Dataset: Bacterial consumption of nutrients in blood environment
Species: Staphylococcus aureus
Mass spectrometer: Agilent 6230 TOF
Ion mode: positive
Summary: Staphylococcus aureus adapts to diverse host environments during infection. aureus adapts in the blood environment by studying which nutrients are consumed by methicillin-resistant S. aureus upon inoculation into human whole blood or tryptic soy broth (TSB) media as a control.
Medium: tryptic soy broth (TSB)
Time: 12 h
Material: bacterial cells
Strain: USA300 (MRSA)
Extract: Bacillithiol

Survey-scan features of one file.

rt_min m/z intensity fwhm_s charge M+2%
1.74 409.180 1.5e5 11 1 -
1.76 326.139 4.2e5 7 1 3
1.76 304.157 1.3e5 6 - -
1.76 629.286 7.6e4 5 1 -
1.77 219.103 8.2e4 8 1 -
1.82 60.045 1.2e7 22 1 -
1.82 118.086 6.8e6 21 - -
1.82 101.071 1.4e6 22 - -
1.82 119.094 4.5e5 5 - -
1.82 120.102 2.7e5 22 - -
1.82 106.087 1.6e5 26 - -
1.82 342.123 1.5e5 8 1 -
1.82 148.099 9.0e4 27 - -
1.82 134.083 5.2e4 25 - -
1.84 282.113 7.1e4 7 1 10
1.89 248.119 2.6e5 6 1 3
1.91 204.091 8.3e4 11 - -
1.92 243.141 5.6e4 21 - -
1.94 211.074 1.2e5 8 1 -
1.94 189.092 6.3e4 8 - -
1.96 326.139 2.2e5 9 - -
1.96 88.075 2.1e5 10 - -
1.96 133.088 6.6e4 11 - -
1.97 158.156 1.1e5 36 - -
1.97 146.118 8.6e4 68 - -
1.97 304.157 6.8e4 8 - -
2.01 86.060 7.3e5 7 1 -
2.01 144.104 2.8e5 7 1 -
2.01 298.120 2.0e5 8 1 -
2.01 268.137 9.6e4 7 - -
2.01 270.114 8.8e4 8 - -
2.01 127.087 8.7e4 7 - -
2.02 173.082 1.3e5 6 - -
2.02 124.039 7.4e4 7 - -
2.06 120.094 1.8e5 4 - -
2.07 61.040 3.6e6 7 1 -
2.07 119.083 3.0e6 6 - -
2.07 102.068 5.3e5 5 1 -
2.07 243.118 4.5e5 6 1 -
2.11 621.388 4.2e5 8 1 7
